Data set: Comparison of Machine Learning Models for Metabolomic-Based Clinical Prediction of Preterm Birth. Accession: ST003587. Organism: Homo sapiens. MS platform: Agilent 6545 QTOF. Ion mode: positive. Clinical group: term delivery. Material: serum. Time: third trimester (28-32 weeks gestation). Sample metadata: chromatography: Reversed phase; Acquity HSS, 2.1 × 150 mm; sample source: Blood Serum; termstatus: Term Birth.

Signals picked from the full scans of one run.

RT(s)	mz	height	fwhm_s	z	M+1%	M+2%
587	554.373	6.3e2	13	-	-	-
587	556.350	4.3e3	13	-	-	-
587	255.175	8.4e2	5	-	-	-
587	233.192	5.9e2	5	-	-	-
587	140.068	2.2e3	5	-	-	-
587	291.192	1.3e3	6	-	-	-
587	339.191	8.5e2	4	-	-	-
587	528.409	6.1e2	10	-	-	-
588	325.176	8.2e2	4	-	-	-
588	471.287	7.2e2	12	-	-	-
588	418.266	6.4e2	15	-	-	-
588	273.109	4.5e3	4	1	15	-
588	307.166	1.8e3	4	1	20	-
588	327.213	1.5e3	3	-	-	-
588	556.851	2.5e3	12	-	-	-
588	352.198	1.0e3	3	-	-	-
588	695.436	7.4e2	12	-	-	-
589	319.223	9.9e2	11	-	-	-
589	454.290	9.2e2	4	-	-	-
589	767.511	4.4e3	12	-	-	-
589	347.160	1.0e3	5	1	30	-
590	531.858	1.5e3	12	2	55	-
590	202.591	7.7e2	4	-	-	-
590	437.192	1.3e3	8	-	-	-
590	347.181	9.1e2	5	-	-	-
590	485.963	7.1e2	11	-	-	-
590	295.189	6.6e2	4	-	-	-
590	471.621	5.9e2	11	-	-	-
590	279.195	2.7e3	3	1	14	-
591	737.500	2.0e3	8	1	36	-
591	391.163	1.6e3	3	-	-	-
591	768.514	1.5e3	11	-	-	-
591	557.352	8.1e2	14	-	-	-
591	315.231	7.3e2	3	-	-	-
591	263.198	1.7e3	4	-	-	-
592	456.612	8.7e2	8	3	62	-
592	534.838	3.1e3	11	2	38	-
593	673.422	1.3e3	13	2	56	-
593	508.338	7.0e2	6	-	-	-
594	297.146	5.9e2	6	-	-	-
595	509.846	1.8e3	13	2	54	-
595	501.332	1.1e3	13	2	53	-
595	373.236	1.2e3	5	2	34	-
596	441.936	5.7e2	6	3	69	-
596	648.931	5.6e2	13	-	-	-
596	381.223	1.4e3	7	-	-	-
597	651.409	1.8e3	14	2	66	-
597	317.208	9.3e2	6	-	-	-
597	337.176	9.2e2	3	-	-	-
597	275.161	6.6e2	4	-	-	-
597	489.338	4.6e3	7	-	-	-
597	218.106	1.6e3	4	2	23	-
597	177.080	8.7e2	5	-	-	-
597	236.095	8.7e2	4	-	-	-
597	333.201	5.7e2	16	-	-	-
597	274.180	3.3e3	3	1	18	-
597	315.194	2.4e3	4	1	20	-
597	400.125	2.4e3	3	1	20	27
597	332.138	1.9e3	4	-	-	-
597	197.593	1.4e3	4	2	27	-
597	368.218	1.3e3	4	1	26	-
597	435.134	8.0e2	4	-	-	-
597	334.135	7.2e2	4	-	-	-
597	641.286	6.5e2	3	1	47	78
597	619.304	5.9e2	3	-	-	-
598	249.184	3.2e3	5	1	19	-
598	349.168	2.4e3	3	2	47	-
598	421.745	1.3e3	4	2	49	-
598	350.167	1.1e3	3	-	-	-
598	482.753	9.2e2	3	2	53	-
598	451.265	8.8e2	4	-	-	-
598	640.335	5.9e2	3	-	-	-
598	215.106	3.5e3	4	2	24	-
598	332.221	3.3e3	4	1	19	-
598	568.335	8.5e2	4	-	-	-
598	165.075	8.1e2	5	-	-	-
598	165.054	7.7e2	4	-	-	-
598	452.124	6.0e2	4	-	-	-
598	483.753	5.8e2	2	-	-	-
598	328.179	4.0e3	4	2	41	-
598	206.101	3.6e3	5	2	24	-
598	194.593	3.5e3	5	2	28	-
598	546.354	2.2e3	4	1	26	-
598	670.315	1.6e3	3	1	37	-
598	449.148	1.6e3	5	1	28	-
598	107.966	1.2e3	6	-	-	-
598	410.147	9.8e2	4	-	-	-
598	297.239	9.5e2	4	-	-	-
598	639.384	8.4e2	3	1	40	-
598	718.529	7.0e2	12	-	-	-
598	221.116	6.1e2	6	-	-	-
598	408.121	6.0e2	5	-	-	-
599	393.157	3.6e3	4	1	17	-
599	370.257	1.6e3	4	1	27	-
599	209.117	5.8e2	4	-	-	-
599	101.949	1.7e3	19	-	-	-
599	203.107	9.4e2	5	-	-	-
600	142.976	1.3e3	19	-	-	-
600	957.630	6.3e2	8	-	-	-
600	570.354	1.1e3	5	1	42	-
600	629.898	1.8e3	12	2	38	-
600	437.211	9.2e2	3	-	-	-
600	626.918	8.8e2	10	2	66	-
600	430.388	7.4e2	5	-	-	-
600	351.213	6.1e2	7	-	-	-
601	487.832	1.9e3	12	-	-	-
601	157.083	9.9e2	19	-	-	-
601	319.186	6.1e2	4	-	-	-
601	629.396	2.6e3	12	-	-	-
601	479.319	1.0e3	13	-	-	-
601	400.721	9.1e2	4	2	50	-
602	476.273	2.3e3	4	1	25	-
602	488.334	1.0e3	12	-	-	-
602	495.292	1.0e3	3	1	30	-
602	246.624	9.5e2	4	-	-	-
602	269.208	7.7e2	12	-	-	-
603	261.182	9.1e2	8	-	-	-
603	674.503	6.9e2	11	1	45	-
603	305.208	1.2e3	15	-	-	-
603	505.310	8.1e2	9	-	-	-
603	429.141	7.1e2	4	-	-	-
604	607.384	3.4e3	13	1	24	-
604	327.192	2.0e3	5	-	-	-
604	339.192	6.1e2	4	-	-	-
604	437.193	5.9e2	4	-	-	-
604	468.799	3.8e3	12	2	33	-
604	125.986	2.1e3	22	-	-	-
604	465.819	1.8e3	12	2	55	-
604	604.905	9.0e2	13	-	-	-
604	519.985	6.6e2	11	-	-	-
604	255.193	6.3e2	4	-	-	-
604	457.306	1.1e3	11	2	48	-
604	359.218	8.5e2	9	-	-	-
604	329.207	6.6e2	6	-	-	-
605	202.591	7.2e2	4	-	-	-
605	607.885	2.1e3	13	-	-	-
605	421.745	6.6e2	3	-	-	-
606	295.643	1.0e3	6	-	-	-
606	296.145	6.7e2	7	-	-	-
607	580.290	1.5e3	7	1	29	-
607	605.407	5.9e2	13	-	-	-
607	297.146	2.6e3	7	2	34	-
607	765.986	1.9e3	3	2	86	-
607	597.280	1.1e3	6	-	-	-
607	524.299	1.1e3	5	2	60	-
607	962.590	8.2e2	3	1	59	-
607	586.308	3.8e3	4	1	20	-
607	991.670	2.3e3	3	1	45	-
607	913.604	1.1e3	11	1	50	-
607	298.144	1.1e3	6	2	39	-
607	276.633	8.9e2	6	2	38	-
607	574.379	7.7e2	13	2	50	-
607	526.302	7.3e2	4	2	53	-
607	762.977	7.0e2	3	2	79	-
607	534.293	6.9e2	4	-	-	-
607	808.474	6.2e2	3	2	80	-
608	603.298	2.9e3	5	1	24	-
608	313.670	7.0e2	7	-	-	-
608	540.319	1.4e3	5	2	44	-
608	790.994	6.2e2	3	2	80	-
608	618.245	5.9e2	6	-	-	-
608	445.312	9.9e2	7	-	-	-
608	299.160	6.8e2	5	-	-	-
608	724.457	5.8e2	12	-	-	-
609	292.654	2.5e3	6	2	32	-
609	301.640	5.9e2	4	-	-	-
609	582.892	1.1e3	13	-	-	-
609	98.984	1.0e3	4	-	-	-
610	267.172	2.5e3	4	-	-	-
610	585.371	4.2e3	13	2	60	-
610	869.579	1.9e3	10	-	-	-
610	312.229	6.5e2	5	-	-	-
610	490.969	6.4e2	14	-	-	-
611	140.068	2.4e3	8	-	-	-
611	586.373	9.7e2	14	-	-	-
611	702.443	8.3e2	13	1	36	-
611	443.806	1.6e3	12	-	-	-
611	583.394	8.1e2	12	-	-	-
611	663.427	6.1e2	7	-	-	-
611	435.293	9.5e2	12	2	50	-
613	490.634	6.9e2	15	-	-	-
613	870.582	6.7e2	12	-	-	-
613	630.477	5.9e2	11	-	-	-
613	369.098	1.5e3	4	-	-	-
613	371.095	8.9e2	4	-	-	-
613	552.365	8.5e2	11	-	-	-
614	636.436	1.6e3	11	-	-	-
614	475.959	9.1e2	10	3	80	-
614	702.945	6.1e2	15	-	-	-
614	343.223	3.9e3	4	1	19	-
614	319.223	2.6e3	6	-	-	-
614	444.308	9.3e2	10	2	32	-
615	280.654	1.9e3	5	2	32	-
615	544.336	2.3e3	5	1	23	-
615	563.859	3.4e3	11	1	11	-
615	560.879	1.5e3	12	2	63	-
616	680.431	1.3e3	15	-	-	-
617	425.275	9.9e2	10	-	-	-
617	287.197	6.4e2	6	-	-	-
617	554.008	5.6e2	11	-	-	-
